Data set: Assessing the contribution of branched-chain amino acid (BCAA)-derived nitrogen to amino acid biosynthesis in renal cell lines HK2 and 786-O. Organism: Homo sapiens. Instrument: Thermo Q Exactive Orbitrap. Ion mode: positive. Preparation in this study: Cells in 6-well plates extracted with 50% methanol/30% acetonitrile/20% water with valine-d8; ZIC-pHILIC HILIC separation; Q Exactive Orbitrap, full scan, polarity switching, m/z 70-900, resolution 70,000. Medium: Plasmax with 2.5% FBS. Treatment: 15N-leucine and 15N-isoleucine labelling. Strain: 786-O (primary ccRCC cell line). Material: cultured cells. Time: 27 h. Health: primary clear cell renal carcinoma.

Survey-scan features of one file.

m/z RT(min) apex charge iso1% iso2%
242.186 13.28 7.5e5 - - -
707.221 13.28 5.2e5 - - -
622.190 13.28 4.3e5 - - -
372.065 13.28 3.7e5 - - -
181.162 13.28 3.5e5 - - -
288.191 13.30 1.9e6 1 14 -
204.188 13.30 5.6e5 - - -
227.139 13.30 4.8e5 - - -
259.212 13.30 3.5e5 - - -
144.599 13.30 2.6e5 - - -
374.062 13.30 2.5e5 - - -
284.196 13.30 2.5e5 - - -
709.790 13.32 5.4e5 - - -
85.088 13.32 4.1e5 - - -
121.596 13.32 2.6e5 - - -
260.196 13.32 2.5e5 - - -
86.096 13.34 1.6e6 1 11 -
204.194 13.34 1.1e6 - - -
304.270 13.34 9.9e5 - - -
204.285 13.34 7.6e5 - - -
242.222 13.34 7.4e5 1 18 -
204.125 13.34 6.2e5 - - -
621.316 13.34 4.6e5 - - -
304.223 13.34 2.8e5 - - -
98.096 13.36 2.1e6 - - -
204.235 13.36 1.5e6 1 10 -
320.265 13.36 9.3e5 1 21 -
204.171 13.36 7.2e5 - - -
219.181 13.36 6.0e5 - - -
204.228 13.36 6.0e5 - - -
204.183 13.36 5.4e5 - - -
710.788 13.36 5.2e5 - - -
152.107 13.36 4.2e5 - - -
132.076 13.36 3.2e5 - - -
706.791 13.36 2.6e5 - - -
137.610 13.39 3.3e6 - - -
203.150 13.39 2.5e6 - - -
122.604 13.39 2.0e6 - - -
153.131 13.39 1.9e6 2 10 -
107.083 13.39 1.8e6 - - -
508.002 13.39 1.6e6 1 33 6
111.117 13.39 1.4e6 - - -
136.075 13.39 1.0e6 - - -
85.088 13.39 4.7e5 - - -
123.120 13.39 4.5e5 - - -
108.589 13.39 4.3e5 - - -
170.165 13.39 3.9e5 - - -
140.010 13.39 3.6e5 - - -
139.099 13.39 3.4e5 - - -
173.644 13.39 3.2e5 - - -
222.188 13.39 3.0e5 - - -
306.257 13.39 2.4e5 - - -
621.567 13.41 3.6e5 - - -
189.183 13.41 3.3e5 - - -
247.128 13.41 2.7e5 - - -
172.144 13.41 2.6e5 - - -
710.645 13.43 4.8e5 - - -
622.316 13.43 3.9e5 - - -
214.191 13.43 3.5e5 - - -
403.246 13.43 3.3e5 - - -
291.238 13.43 3.3e5 - - -
98.096 13.45 2.1e6 1 10 -
621.441 13.45 5.6e5 2 69 -
86.060 13.45 5.6e5 - - -
710.503 13.45 5.4e5 - - -
235.128 13.45 4.8e5 - - -
233.197 13.47 3.0e6 1 12 -
114.091 13.47 2.7e6 - - -
709.932 13.47 1.1e6 1 51 -
141.113 13.47 7.7e5 - - -
711.073 13.47 4.4e5 - - -
202.127 13.47 3.8e5 - - -
204.242 13.47 3.8e5 - - -
204.154 13.47 2.8e5 - - -
174.992 13.47 2.4e5 - - -
206.213 13.49 2.2e6 - - -
204.287 13.49 9.9e5 - - -
204.225 13.49 5.2e5 - - -
117.102 13.49 2.9e5 - - -
204.198 13.51 2.9e6 - - -
204.185 13.51 7.0e5 - - -
125.071 13.51 4.9e5 - - -
87.091 13.51 4.9e5 - - -
621.192 13.51 4.8e5 - - -
85.088 13.51 4.6e5 - - -
206.206 13.51 3.6e5 - - -
621.066 13.51 2.4e5 - - -
146.165 13.53 2.6e6 - - -
204.239 13.53 1.4e6 - - -
244.201 13.53 1.0e6 - - -
710.361 13.53 4.3e5 - - -
183.149 13.53 2.8e5 - - -
204.179 13.55 1.6e6 - - -
204.231 13.55 5.5e5 - - -
622.065 13.55 5.2e5 - - -
232.164 13.55 4.5e5 - - -
716.138 13.55 4.4e5 - - -
621.817 13.55 3.2e5 - - -
144.151 13.55 2.7e5 - - -
129.612 13.57 1.9e6 - - -
